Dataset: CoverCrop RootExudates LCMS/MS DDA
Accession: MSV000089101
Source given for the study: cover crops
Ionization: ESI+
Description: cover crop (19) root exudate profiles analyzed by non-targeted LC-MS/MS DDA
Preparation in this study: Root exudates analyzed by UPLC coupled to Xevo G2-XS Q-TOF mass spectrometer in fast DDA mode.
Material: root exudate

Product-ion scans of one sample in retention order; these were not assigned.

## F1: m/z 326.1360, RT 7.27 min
157.1053=2286 191.0756=3792 194.1002=2649 207.0954=3169 221.1081=10000 231.0962=2390 240.1474=3896 258.1309=2442 270.1268=2338 270.1388=5394 285.0966=2520 285.1064=3195 285.1487=3378 297.1413=6553 297.1520=3679 298.1503=2908 299.1508=4053 312.1565=3479

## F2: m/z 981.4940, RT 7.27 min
227.1156=316 506.2604=229 523.1025=261 537.6445=155 693.9608=155 711.3663=149 756.7047=143 784.8375=168 865.8784=248 872.8761=180 873.6767=180 910.8018=354 912.6702=292 928.1403=285 933.7577=199 937.0605=143 949.1691=199 981.4847=10000

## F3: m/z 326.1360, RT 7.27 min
97.1080=1901 100.1166=1351 114.0910=3552 123.1166=1301 193.0882=2201 210.1126=1651 221.1039=2201 221.1176=2551 222.1134=4014 223.1532=1301 239.1890=1401 244.1051=1651 244.9766=3053 270.1333=1751 273.1659=3202 297.2038=1601 308.2404=10000 308.2560=2155

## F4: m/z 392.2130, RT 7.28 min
135.0749=4762 135.0819=10000 163.0825=5240 178.1278=8100 182.1556=8254 209.1236=6829 211.0899=6669 212.2385=6033 219.2110=5398 244.9442=4762 246.1593=5716 268.1808=6983 277.1873=5398 293.1402=5240 330.1797=7304 338.3006=5240 342.1641=6194 375.2123=8414

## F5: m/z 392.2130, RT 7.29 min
108.0519=4694 149.0927=4489 150.0593=4694 157.0431=4899 181.1300=6532 196.9948=5101 203.1459=7346 204.1283=8979 211.0928=5101 234.0043=5306 265.1064=4899 265.2013=6122 293.1658=7703 310.1567=8979 318.1272=5716 318.1631=10000 351.2112=5511 374.2064=5716

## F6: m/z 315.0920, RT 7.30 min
118.9317=849 123.1268=406 143.0876=359 146.1071=283 214.1300=387 226.1722=491 232.8777=500 238.0932=434 256.2556=434 259.1822=349 269.2015=406 271.1783=745 280.2188=321 297.0987=321 297.1536=453 297.2449=311 298.2221=509 298.2547=10000

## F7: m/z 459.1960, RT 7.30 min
142.1251=928 144.0795=955 162.0870=982 172.0812=902 173.0742=1346 195.1181=902 215.0900=2852 272.1097=1380 274.2003=982 277.0806=1167 287.0660=1751 305.1340=1459 332.8080=928 343.1378=10000 357.1526=2122 357.1741=1326 359.1238=1511 403.1608=2414

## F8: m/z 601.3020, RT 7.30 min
186.1134=5086 205.1618=4386 248.0735=4560 299.2069=4560 372.1215=4560 383.7358=4386 385.2292=4560 396.2305=5086 419.2411=5263 434.2459=4912 444.2379=7017 451.2321=4560 464.2677=5966 485.8854=6138 517.2627=8948 543.2901=5263 548.2252=6491 550.1911=10000

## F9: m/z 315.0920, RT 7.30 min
87.0414=638 97.0306=735 115.0478=430 133.9998=1371 134.0065=517 161.1307=444 163.0435=444 175.0820=818 193.0634=944 204.1078=416 214.1694=777 218.1943=458 242.1777=818 256.2641=583 268.2085=416 272.1188=430 297.2455=1610 298.2574=10000

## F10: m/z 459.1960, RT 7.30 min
119.0526=1649 166.1210=1859 175.9028=1395 215.0961=4479 234.9377=1987 308.1656=1607 322.1510=2282 329.0895=4564 343.1386=10000 343.1527=2929 357.1504=6554 357.1649=5070 383.1755=1479 387.1069=1395 403.1720=1775 436.3285=1775 441.1997=2240 441.2480=1352

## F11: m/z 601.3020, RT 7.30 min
141.0204=409 178.1299=290 179.0773=299 205.1641=264 270.1371=324 271.0975=264 352.7915=290 367.2369=520 421.7360=281 437.6522=588 453.3841=281 456.9534=367 476.7020=273 572.2833=350 572.8036=478 583.2458=315 592.3162=811 601.3038=10000

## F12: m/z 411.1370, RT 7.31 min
92.0593=2846 121.1078=2846 133.0827=2773 184.1321=1897 203.1455=2044 237.1641=1970 285.2410=4890 304.1376=2262 307.1732=3356 341.1599=3284 350.2214=1897 351.1361=5853 351.1474=5799 351.1722=2189 370.1716=4087 371.1906=10000 389.0735=2262 393.1899=2044

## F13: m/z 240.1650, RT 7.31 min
74.0975=478 111.0445=10000 111.0515=2347 119.0525=486 127.0575=272 128.1435=462 130.1587=5269 130.1656=1885 131.0941=231 131.1664=1804 144.0817=461 155.0949=297 183.1060=816 210.1256=255 211.1377=478 224.1391=346 225.1257=272 225.1578=379

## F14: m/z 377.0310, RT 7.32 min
99.0466=1348 109.1027=958 121.1029=780 123.0801=1028 149.1327=1294 151.1175=3762 173.1298=940 191.0703=692 191.1480=815 209.1580=692 243.1118=1057 249.1474=10000 277.1133=869 319.1872=780 337.1578=727 337.1828=833 341.1226=2217 360.2874=815

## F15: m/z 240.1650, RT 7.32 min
91.0604=315 111.0455=10000 112.0477=255 128.0695=627 130.1598=6143 166.0764=367 210.1281=202

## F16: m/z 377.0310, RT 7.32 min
95.0869=1237 103.0583=634 109.1030=1912 120.9997=745 123.0799=732 128.0573=936 151.1183=1203 191.1446=811 243.0874=865 243.0988=864 243.1154=999 249.1480=10000 278.0858=745 289.2127=856 332.1566=698 337.1559=642 337.1676=706 369.1990=809

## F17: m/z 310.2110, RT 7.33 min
100.1144=10000 105.0706=2024 119.0877=1798 147.0908=4002 147.1133=2425 147.1229=6284 149.0229=1743 149.0969=2967 149.1432=2259 150.0645=1837 165.1349=3862 166.1422=3202 171.1147=1790 181.0364=3436 182.1258=1884 211.1319=4002 211.1461=3155 264.1828=1884

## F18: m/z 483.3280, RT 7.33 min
59.0479=2886 112.0874=980 117.0917=10000 118.1064=784 121.0743=1484 149.1365=840 151.0769=812 152.1089=812 157.0957=1149 161.0263=840 175.1277=1372 247.0950=1512 265.1017=1093 391.2383=840 393.2325=784 395.1610=756 442.1326=1064 442.2378=2744

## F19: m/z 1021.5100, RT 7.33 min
133.0664=112 191.1799=118 415.1086=118 650.3154=141 687.9185=287 733.3427=180 774.3921=141 827.0235=124 829.8257=197 849.9519=163 875.4236=124 898.2983=236 908.0444=163 946.1378=135 959.3500=208 981.7473=135 998.8275=180 1021.4973=10000

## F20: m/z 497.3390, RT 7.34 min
119.0920=4512 149.0312=6706 174.1388=5000 207.0584=5241 214.2537=5485 231.1767=6096 233.1541=4634 265.1036=5363 285.0775=6096 375.1808=5363 375.2648=7558 407.2593=8654 438.3537=10000 456.1125=5241 467.3526=5241 479.2310=4634 479.3565=4634 480.3634=5485

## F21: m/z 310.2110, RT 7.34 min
93.0706=2366 95.0884=2767 100.1133=5756 105.0694=4866 121.1011=3570 141.0840=1732 147.1149=10000 147.1221=3425 149.1007=1695 163.0827=2544 165.1265=4775 168.0888=2008 193.1176=3348 195.1220=1741 224.1497=3302 262.1651=2811 292.2071=5400 310.2116=6650

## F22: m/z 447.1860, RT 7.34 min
137.0441=3080 195.1506=865 196.0530=942 205.0465=840 221.1131=1018 269.0868=865 277.1052=1164 293.1925=891 333.1750=10000 334.1676=916 334.2935=1018 341.6615=916 391.1395=4102 391.1566=7428 392.1458=1654 392.1610=1247 402.1867=1527 429.2402=916

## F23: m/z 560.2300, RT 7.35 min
140.0707=3193 187.1234=3102 207.0677=4378 256.0846=2555 265.1007=2496 265.1141=10000 266.1227=9393 296.1491=3467 322.1300=2645 335.1859=3193 336.1740=3285 461.9085=9393 488.9803=3010 502.1966=3102 519.2583=3467 520.2285=6570 531.0552=3285 536.2546=2645

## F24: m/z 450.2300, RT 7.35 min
135.0461=2478 155.0707=3420 197.1019=2563 229.0846=4273 293.2130=2649 296.1583=5215 300.0840=2905 311.1659=3161 324.2122=4102 342.1987=10000 343.2022=5971 343.2167=8444 344.2227=4188 365.8732=4017 389.0250=4273 432.2870=2820 433.1029=2649 442.2950=3590

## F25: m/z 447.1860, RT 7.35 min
93.0723=1586 107.0812=809 112.1168=879 137.0287=1153 143.0980=1431 159.1178=840 180.1474=1276 205.0463=840 278.7232=871 291.0583=964 333.1735=1866 334.1697=1276 353.0234=1524 383.3535=1026 390.1342=1338 391.1503=10000 392.1561=5195 395.3404=995

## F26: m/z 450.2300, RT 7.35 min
95.0852=2800 119.0872=2161 153.0613=2321 212.2438=10000 251.0913=3839 253.0904=3040 256.2636=5121 281.1802=2080 295.2198=3040 297.0463=2080 332.1798=4480 335.2192=2561 341.1441=2161 342.2000=5361 343.2029=3522 403.2542=3040 415.2018=2640 422.0956=2640

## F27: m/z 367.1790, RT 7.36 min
77.0400=1030 91.0549=4045 105.0340=10000 106.0354=596 107.0526=334 117.0683=658 117.0764=315 129.0674=956 129.0768=547 131.0891=399 141.0688=630 155.0835=367 166.0774=329 167.0876=482 191.0767=385 231.1119=306 235.2154=324 251.0936=320

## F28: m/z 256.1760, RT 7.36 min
135.0982=1015 168.1004=1497 171.1171=1015 184.1164=964 185.1208=3528 198.1234=1060 198.1330=1426 199.1332=4008 212.1245=1073 212.1396=1718 213.1589=10000 214.0684=1117 214.1561=1852 222.1275=1066 227.1619=1548 227.1831=863 238.1562=2718 238.1655=3280

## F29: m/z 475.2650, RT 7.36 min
125.0017=643 186.1429=838 237.0980=682 265.1071=936 265.1274=663 277.0781=702 283.1440=799 305.1248=702 308.1844=819 353.0591=1248 390.2288=819 404.2785=994 413.2731=858 416.7448=1540 435.2529=1209 455.9025=1072 463.2987=1891 475.2614=10000

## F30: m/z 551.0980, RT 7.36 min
149.0208=1417 179.0297=5793 179.0409=10000 207.0602=2799 207.0722=4748 229.0474=7297 355.0846=1487 363.1055=2692 380.1378=1453 383.9923=2692 409.9849=1949 413.1069=1594 413.1412=1487 435.1149=3223 469.0848=3676 511.1647=7469 511.1835=1570 551.0996=5183

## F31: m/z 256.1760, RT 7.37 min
108.0133=2863 155.0976=2631 170.0971=3048 184.1136=3232 185.1185=5911 185.1256=5120 198.1261=3093 199.1337=7122 199.1438=3185 200.1321=2908 209.1316=4665 212.1470=3048 213.1499=6890 213.1583=3628 226.1611=4293 226.1754=2723 227.1609=5129 238.1607=10000

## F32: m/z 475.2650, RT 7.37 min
80.9522=518 91.0504=647 123.0785=604 136.0722=539 140.0681=539 149.0596=604 201.0714=539 223.1359=626 231.1111=561 255.0728=1057 268.1058=1251 305.0997=755 312.1591=1251 323.1456=561 373.1248=820 395.0048=669 434.1185=647 475.2645=10000

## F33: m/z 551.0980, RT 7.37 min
99.0442=1185 171.0101=963 173.0350=1161 179.0316=2750 179.0376=1501 207.0638=3254 229.0492=10000 247.1011=864 288.2264=1210 345.0690=815 359.1243=1284 364.7146=889 411.0558=988 435.1062=1630 437.8827=1408 469.0809=2147 511.1590=4493 534.2508=1210

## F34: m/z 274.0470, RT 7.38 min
79.0567=757 81.0776=895 88.0756=1617 95.0813=620 117.0793=774 131.0876=1204 159.1250=620 160.9728=620 173.1087=706 174.0200=10000 176.0341=895 176.1359=654 204.1696=666 219.1208=774 230.2020=1325 244.2113=1353 256.0957=1670 259.1108=877

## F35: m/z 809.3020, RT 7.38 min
307.1082=546 321.1354=10000 321.1509=3738 322.1414=2189 323.1277=396 323.1476=440 460.1786=282 471.3556=255 490.2441=246 504.2868=246 510.1779=546 511.1553=9976 512.1742=1737 528.1046=264 566.2629=255 669.9957=308 710.2544=352 765.0668=361

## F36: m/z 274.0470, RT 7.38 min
79.0608=3239 93.0674=3098 103.0186=2746 119.0898=4226 134.0832=2324 147.0871=2817 157.1132=2606 158.0298=3663 174.0031=2535 174.0197=10000 197.7658=3663 202.1671=4085 217.1559=2465 218.1167=2676 229.2015=2254 230.2006=3804 256.1039=2324 258.0496=3804

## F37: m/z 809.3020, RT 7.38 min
155.1253=1021 207.0804=707 293.3320=962 321.1332=8843 321.1446=3577 322.1289=726 322.1451=2678 323.1513=589 431.1360=707 479.1628=746 509.1599=1138 511.1581=10000 512.1584=3435 618.3548=1373 680.2709=726 686.9355=844 765.3993=903 780.6130=589

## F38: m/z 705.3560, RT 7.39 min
143.1057=4570 149.0186=3286 155.0986=3286 249.0479=3286 339.1839=10000 355.1783=3286 417.1534=3428 495.1463=3714 499.1694=3428 533.3705=4285 543.9376=4858 547.2426=4143 580.3763=3570 617.6964=6141 655.2713=9139 669.0349=3428 685.2521=4712 696.3256=5569

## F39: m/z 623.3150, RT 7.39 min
188.1579=3836 189.1025=3699 227.0783=3972 242.1042=3562 272.1443=10000 274.1505=3562 324.1357=4521 337.2671=4384 455.2440=4521 469.0671=4246 489.1566=3699 539.1624=4384 541.9872=5891 544.6885=3836 553.3109=6436 597.3298=4521 597.9699=3699 606.0632=4384

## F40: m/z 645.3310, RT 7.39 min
101.0944=4185 133.0903=4340 158.0604=5270 205.0944=5115 221.1245=5887 224.0839=4650 353.0731=4030 358.8464=6506 404.1578=4650 417.2331=4030 437.0960=4340 547.0717=6351 560.4448=5115 563.2889=6042 565.1364=6042 628.0469=4185 632.7106=4805 636.3241=10000

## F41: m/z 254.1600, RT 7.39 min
83.0952=4945 95.0860=6966 107.0882=5507 121.0303=3935 133.1008=5620 154.0774=4045 165.0642=4719 190.0677=5281 196.0883=10000 196.1088=4383 197.1304=4496 208.1173=4383 210.1317=9890 211.1012=8767 240.0962=4383 240.1118=5507 245.2812=6746 254.1604=8919

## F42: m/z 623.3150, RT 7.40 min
90.0691=5000 149.0614=7166 163.1230=6501 171.0693=5000 207.1069=5336 227.1214=4836 280.1815=6501 368.1115=4668 397.3378=4335 457.1422=4167 473.0644=4335 497.9774=10000 527.2854=4500 552.8034=4836 569.2881=8999 594.3038=5000 605.3180=7670 612.5952=4500

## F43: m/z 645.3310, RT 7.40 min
154.1465=4444 203.0972=6030 213.1228=4761 231.1374=5716 233.1455=9051 369.1488=6665 425.8582=7142 429.0674=5079 441.2210=4921 449.3224=4921 453.3301=4921 463.1445=6193 466.7541=8574 557.1936=10000 609.1796=4761 617.3140=4761 619.3828=7777 636.8572=4761

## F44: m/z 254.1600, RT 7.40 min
91.0573=3146 126.9861=2922 132.0880=4380 141.0202=4044 145.0899=3707 158.1607=3819 162.0585=3707 163.0048=3707 186.0936=3146 196.1243=10000 210.1249=6293 211.1380=4156 212.1328=3707 214.0434=3146 225.1568=5393 238.1580=7639 239.1323=6629 240.1292=4720

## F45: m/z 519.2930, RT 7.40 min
137.0575=3839 187.1121=3373 196.1080=4303 244.1605=4073 259.1042=4188 268.1210=4073 279.0938=3722 291.1178=6281 295.1256=4769 319.1418=3140 323.1248=4188 336.2928=3140 341.0873=4536 392.0419=3722 403.0635=3258 414.1445=10000 418.0026=5702 484.1972=3258

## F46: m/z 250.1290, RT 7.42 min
106.0704=788 107.0882=703 117.0704=831 131.0865=874 135.0893=1108 168.0724=1150 193.1164=724 204.1059=1043 205.0901=660 220.1221=862 221.1252=3918 222.1349=1046 223.0834=660 235.1354=10000 235.1493=2527 236.1279=1129 236.1377=1520 236.1495=660

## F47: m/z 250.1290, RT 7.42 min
107.0936=533 117.0698=661 123.0185=576 133.1004=959 149.0276=1045 151.0076=917 164.0497=533 165.0903=597 167.9182=533 169.0199=959 203.0865=1066 220.1102=1746 220.1206=2264 221.1137=771 221.1307=1407 223.1355=555 235.1340=10000 236.1453=1066

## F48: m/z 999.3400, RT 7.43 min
454.7441=204 511.1558=10000 511.1744=2720 511.2164=409 512.1641=2307 513.1707=267 927.5267=240 977.9628=560

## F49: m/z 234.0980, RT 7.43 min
79.0651=1286 81.0703=1381 97.0538=1572 105.0705=1524 106.0648=1762 120.0875=1429 124.0897=1286 150.1339=1429 159.0350=1333 175.1525=1953 191.0648=1381 191.0818=1905 192.0972=5572 193.0942=10000 206.0882=2111 206.0982=6746 207.0964=4237 234.0986=1333

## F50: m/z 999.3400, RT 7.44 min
292.1897=249 388.1549=239 443.1106=359 511.1577=10000 512.1655=2301 523.1954=299 650.9107=289 755.2086=279 800.7784=249 848.4212=777 853.2944=299 872.4048=259 880.4520=349 895.9239=359 916.9064=249 919.4689=428 953.2372=428 954.4998=618

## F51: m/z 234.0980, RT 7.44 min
106.0708=2067 106.9491=935 120.9523=878 121.0896=718 121.1046=2125 132.9556=793 152.0373=935 152.1032=708 178.0671=992 179.0777=708 180.0838=708 192.0903=1048 193.0879=935 193.0968=1859 206.0984=10000 206.9570=963 209.0348=821 217.1215=992

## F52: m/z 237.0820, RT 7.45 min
85.0352=2510 93.0694=1904 105.0675=2656 109.0287=2539 109.0348=1876 111.0458=10000 119.0840=1249 121.1020=1356 125.0659=1383 137.0978=1382 147.0390=1530 165.1025=2598 166.0980=1790 177.0242=1530 181.0988=2164 191.1164=1646 195.1067=3318 209.1247=3838

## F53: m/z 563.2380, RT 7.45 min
244.2342=4240 273.1499=2935 310.1108=3695 338.0582=2825 339.1985=7072 349.1041=3586 359.1453=4781 391.1904=3911 421.2028=2825 423.2106=3260 428.2190=2825 441.7971=3586 443.1573=3586 444.2315=10000 506.1035=3805 519.1763=2825 535.2663=2825 542.3107=3695

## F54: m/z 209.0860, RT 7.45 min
68.9976=3206 83.0507=1846 84.9662=2581 97.0654=895 107.0466=1019 107.0517=2114 107.0890=1212 109.0291=1635 111.0444=3164 119.0844=1305 135.1194=895 148.0506=978 175.0771=950 179.1044=4421 181.1206=1249 192.1072=876 194.0997=932 194.1332=10000

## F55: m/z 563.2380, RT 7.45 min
90.0672=3267 207.0656=10000 242.2143=3267 283.1041=3564 298.1259=3664 318.1512=3862 324.2430=5052 364.7886=3267 365.1436=4457 436.1025=3367 436.7318=8318 441.8063=3169 443.9261=3267 481.2461=5446 507.2150=4259 544.9714=5744 546.3799=3467 554.2303=3267

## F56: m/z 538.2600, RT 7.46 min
139.0849=5951 141.0781=3689 230.1110=4286 245.1430=3926 263.1412=4760 307.2344=5831 325.2173=4760 326.2687=6188 354.1642=5000 389.2542=3689 390.2436=6308 439.0925=4643 466.1643=4403 502.2717=3689 509.2587=7618 528.7629=4286 529.2784=10000 529.8014=7022

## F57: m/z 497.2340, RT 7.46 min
59.0505=2500 221.0539=3036 243.0304=2411 265.1091=4019 302.1162=2591 331.1509=6251 334.2796=2500 341.1144=2947 355.1588=3125 375.1645=5894 381.2315=2680 400.7601=3304 409.1781=7682 435.7624=2947 451.2712=3663 456.2265=2411 457.1992=4109 497.2290=10000

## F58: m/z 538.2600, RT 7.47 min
125.0616=4579 235.1284=3736 260.1433=3254 266.2141=4217 284.7078=10000 339.6802=6144 352.2596=3977 367.1353=6261 369.1320=4217 376.9725=4819 433.2417=5301 435.2563=3254 476.6749=3615 493.2825=3374 497.2169=3615 498.2569=4097 509.7855=6261 529.2972=5060

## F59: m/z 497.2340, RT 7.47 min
73.0313=1765 87.0498=3020 115.0766=2370 117.0897=1812 149.0980=3345 156.0409=2323 207.0680=4181 265.1062=2277 304.1766=1394 374.7549=1534 385.0789=1486 395.1904=2462 409.1981=1952 416.2702=1580 432.2639=1440 457.2469=2277 458.2846=1534 497.2338=10000

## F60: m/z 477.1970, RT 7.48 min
240.0811=247 377.1322=2004 377.1522=592 378.1322=342 378.1559=245 392.1559=10000 392.1790=732 393.1600=1558 421.1644=823 436.2466=241 477.2028=1105

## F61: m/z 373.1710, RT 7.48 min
130.0358=1793 151.9778=1793 196.0561=1902 211.0755=1630 235.0897=3479 235.1064=1630 249.2083=1685 251.1578=1630 257.2151=2826 267.0000=2064 282.1504=1685 288.2148=1793 333.1723=10000 338.2848=3594 356.2842=2174 356.3089=2338 359.2451=1740 373.1753=6596

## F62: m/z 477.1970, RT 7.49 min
137.0947=299 141.1062=322 163.0851=501 183.0495=621 265.1140=801 265.1895=277 329.1332=526 349.0992=269 349.1168=307 377.1354=4551 378.1333=535 378.1499=421 391.0202=337 392.1562=10000 393.1568=540 393.1703=1057 421.1491=726 422.1677=284

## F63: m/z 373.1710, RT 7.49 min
79.0580=6161 147.0819=3561 152.1484=3561 155.0414=4382 159.0504=8217 204.8876=4109 205.0620=3972 236.1051=10000 241.1950=3698 272.1367=5887 276.1948=4109 320.7032=3972 332.2031=5066 333.1680=9453 338.2803=5477 338.2999=5066 356.2921=4930 373.1688=4486

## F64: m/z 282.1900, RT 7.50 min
100.1121=1618 107.0875=1618 149.0798=2138 157.0964=1675 177.0528=1907 182.0939=1733 184.1167=1907 201.0836=2023 211.0766=3064 212.1409=2196 222.1155=2890 224.1419=3756 238.1581=3756 252.1620=6169 253.1847=2080 264.1777=10000 267.2038=1792 282.1889=3351

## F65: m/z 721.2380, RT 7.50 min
108.0781=4883 110.0639=4883 147.1028=5815 184.0713=5581 323.1337=8839 356.1671=4883 444.1917=5351 452.1410=5351 461.1510=5815 464.3391=5581 497.1600=5581 521.1465=5581 538.7809=6049 564.9010=5117 585.2088=6278 599.1271=5581 649.3074=10000 686.0608=5117

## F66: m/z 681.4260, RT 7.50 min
205.1499=6250 349.2006=4375 373.2697=5155 433.7179=8750 478.5573=5467 489.2397=5780 509.2965=10000 521.4014=6250 536.8855=9845 544.2939=5625 595.0203=5000 598.2969=4375 614.2493=9264 624.3536=6095 633.8622=5935 640.9514=5155 646.2287=6720 646.9032=5935

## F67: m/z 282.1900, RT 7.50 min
109.1083=4317 121.1048=5398 135.0766=7077 135.1137=5277 143.0536=7557 168.0830=6116 171.0840=4797 174.1231=4918 195.0727=4832 195.0814=4399 195.1125=4196 197.1122=4317 200.1128=4317 239.1606=4918 241.1742=9477 253.1802=5277 264.1716=4676 264.1789=10000

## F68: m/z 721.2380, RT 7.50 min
133.0880=750 151.0396=413 191.0402=581 357.2159=459 395.1721=504 403.1096=1055 417.0017=673 487.2183=504 514.8564=612 514.9917=489 527.0582=398 547.2933=413 626.8354=474 643.2000=551 658.6593=978 699.1202=459 716.9958=795 721.2487=10000

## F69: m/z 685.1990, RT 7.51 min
213.1184=4120 248.1008=3236 337.0831=2745 347.2319=2745 365.1445=4805 413.1226=4412 443.1438=5000 453.2861=10000 471.1743=5019 472.1704=2745 483.1719=5000 511.1623=4019 530.5807=6865 545.7584=3433 549.1108=4708 553.2066=4120 656.4936=5588 658.4182=5588

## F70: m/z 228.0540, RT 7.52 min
100.9527=1180 123.1154=1091 131.0919=1252 144.0784=1010 145.0988=1682 147.0257=898 156.0841=879 172.0786=5104 184.1116=991 186.0890=1776 198.0399=941 200.1064=1178 212.0497=2721 212.0609=1560 213.0592=10000 213.0695=6865 214.0655=2075 226.0669=1328

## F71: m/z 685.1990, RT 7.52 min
229.0489=4736 237.1584=4736 265.1080=4000 309.1262=5789 315.8550=4209 351.1031=5366 356.7158=4316 513.1507=4209 515.0820=10000 525.2684=3893 533.2209=3788 537.2012=8104 543.2955=3893 569.7212=3788 575.9106=4525 590.2980=3683 667.2200=4420 669.2001=4948

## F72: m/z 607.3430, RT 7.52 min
117.0921=614 191.1289=614 207.0708=1000 229.0453=636 229.0611=614 265.1084=864 324.2280=909 346.1968=636 360.9969=1136 371.2313=591 377.2226=659 409.0582=1136 415.1597=591 415.2285=682 417.1718=614 418.1859=705 589.7871=614 607.3508=10000

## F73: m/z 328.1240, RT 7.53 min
79.0572=725 98.9859=10000 107.0819=810 134.0815=938 141.1243=555 180.1124=533 181.0670=853 199.0339=555 227.1158=1194 229.1392=533 247.1478=831 282.2151=768 287.1570=1471 292.2160=981 300.2526=533 310.2209=810 310.2611=3530 311.2581=1259

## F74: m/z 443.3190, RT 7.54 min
114.0637=691 132.0678=1670 135.1218=845 160.1121=691 178.1212=1643 178.1301=2944 183.1795=1680 214.1456=10000 217.1743=1190 232.1567=4861 256.1042=595 306.1989=825 313.1825=634 333.2145=1056 362.0714=634 373.2174=729 403.1197=748 426.1897=883
